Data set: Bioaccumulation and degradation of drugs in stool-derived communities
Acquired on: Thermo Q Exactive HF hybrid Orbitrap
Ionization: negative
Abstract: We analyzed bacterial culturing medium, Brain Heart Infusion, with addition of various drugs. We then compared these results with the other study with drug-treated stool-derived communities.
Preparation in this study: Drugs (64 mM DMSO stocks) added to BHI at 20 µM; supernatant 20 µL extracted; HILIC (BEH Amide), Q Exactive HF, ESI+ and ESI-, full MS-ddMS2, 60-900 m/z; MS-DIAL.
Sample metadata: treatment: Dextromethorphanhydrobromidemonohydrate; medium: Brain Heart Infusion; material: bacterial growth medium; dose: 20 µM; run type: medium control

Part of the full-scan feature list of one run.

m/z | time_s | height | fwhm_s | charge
226.072 | 63 | 1.1e6 | 6 | -
425.241 | 63 | 1.1e6 | 10 | -
453.163 | 63 | 2.7e5 | 2 | -
193.995 | 63 | 2.6e5 | 7 | -
466.231 | 63 | 2.2e5 | 3 | -
137.035 | 63 | 2.1e5 | 4 | -
438.199 | 63 | 1.8e5 | 5 | -
232.932 | 63 | 1.6e5 | 5 | -
171.066 | 63 | 1.3e5 | 4 | -
152.035 | 64 | 5.3e5 | 7 | -
470.172 | 64 | 5.2e5 | 5 | 1
273.073 | 64 | 4.6e5 | 4 | -
365.097 | 64 | 3.8e5 | 2 | -
115.039 | 64 | 2.7e5 | 8 | -
269.034 | 64 | 2.5e5 | 6 | -
507.153 | 64 | 2.0e5 | 4 | -
535.188 | 64 | 1.8e5 | 4 | -
473.165 | 64 | 3.2e5 | 2 | -
244.076 | 65 | 1.5e6 | 7 | 1
212.104 | 65 | 8.6e5 | 6 | -
181.098 | 65 | 7.8e5 | 4 | 1
226.085 | 65 | 5.7e5 | 4 | -
315.120 | 65 | 4.4e5 | 4 | -
325.013 | 65 | 3.9e5 | 5 | -
261.065 | 65 | 2.8e5 | 5 | -
369.037 | 65 | 2.7e5 | 4 | -
320.099 | 65 | 2.7e5 | 6 | -
428.168 | 65 | 2.0e5 | 6 | -
263.104 | 65 | 1.7e5 | 4 | -
161.026 | 65 | 1.5e5 | 5 | -
189.076 | 65 | 1.4e5 | 5 | -
519.159 | 65 | 6.5e5 | 5 | 1
293.076 | 65 | 3.5e5 | 5 | -
153.066 | 65 | 3.1e5 | 3 | -
566.283 | 65 | 2.1e5 | 4 | -
226.153 | 65 | 1.4e5 | 2 | -
243.045 | 65 | 1.3e5 | 4 | -
116.997 | 65 | 9.5e5 | 3 | -
165.066 | 65 | 4.2e5 | 5 | -
233.154 | 65 | 1.9e5 | 18 | -
337.030 | 65 | 1.5e5 | 8 | -
311.169 | 65 | 1.4e5 | 6 | -
475.182 | 66 | 1.7e5 | 5 | -
272.162 | 66 | 1.5e5 | 5 | -
148.062 | 66 | 9.1e5 | 6 | -
202.108 | 66 | 8.3e5 | 6 | -
472.188 | 66 | 2.3e5 | 4 | -
509.169 | 66 | 2.0e5 | 3 | -
143.034 | 66 | 1.9e5 | 8 | -
167.082 | 66 | 1.8e5 | 6 | -
175.002 | 66 | 1.7e5 | 4 | -
131.071 | 66 | 1.4e5 | 7 | -
487.187 | 67 | 1.3e6 | 4 | 1
456.219 | 67 | 2.7e5 | 4 | -
186.077 | 67 | 2.1e5 | 8 | -
295.052 | 67 | 2.0e5 | 5 | -
111.008 | 67 | 1.7e5 | 3 | -
317.136 | 67 | 1.7e5 | 5 | -
377.168 | 67 | 1.5e5 | 8 | -
82.953 | 67 | 1.0e6 | 3 | -
325.141 | 67 | 1.3e5 | 11 | -
132.867 | 67 | 1.3e5 | 3 | -
181.071 | 67 | 1.3e5 | 4 | -
147.029 | 68 | 1.5e6 | 7 | 1
103.003 | 68 | 1.5e6 | 2 | -
101.024 | 68 | 8.1e5 | 6 | -
263.080 | 68 | 2.7e5 | 5 | -
228.100 | 68 | 2.5e5 | 6 | -
196.072 | 68 | 2.1e5 | 6 | -
169.061 | 68 | 1.7e5 | 6 | -
80.964 | 68 | 1.4e5 | 2 | -
455.215 | 68 | 1.2e6 | 4 | -
314.172 | 68 | 5.1e5 | 21 | -
230.067 | 68 | 5.1e5 | 6 | -
142.050 | 68 | 2.6e5 | 10 | -
316.065 | 68 | 2.6e5 | 6 | -
568.299 | 68 | 1.8e5 | 8 | -
105.018 | 68 | 1.4e5 | 8 | -
285.063 | 68 | 1.3e5 | 6 | -
174.077 | 68 | 1.3e6 | 5 | 1
168.066 | 68 | 1.2e6 | 7 | 1
238.049 | 68 | 2.2e5 | 8 | -
126.055 | 68 | 1.8e5 | 6 | -
279.018 | 68 | 1.6e5 | 10 | -
179.038 | 69 | 3.3e5 | 13 | -
206.013 | 69 | 2.1e5 | 11 | -
378.162 | 69 | 1.8e5 | 7 | -
296.125 | 69 | 1.7e5 | 6 | -
477.197 | 69 | 1.7e5 | 4 | -
500.216 | 69 | 1.4e5 | 5 | -
210.088 | 69 | 1.3e5 | 6 | -
376.165 | 69 | 5.1e5 | 9 | -
171.946 | 69 | 3.9e5 | 14 | -
327.029 | 69 | 2.5e5 | 7 | -
248.078 | 69 | 2.2e5 | 8 | -
273.146 | 69 | 1.9e5 | 10 | -
502.231 | 69 | 1.8e5 | 6 | -
527.227 | 69 | 1.8e5 | 11 | -
201.051 | 69 | 1.7e5 | 6 | -
203.997 | 70 | 3.9e5 | 7 | -
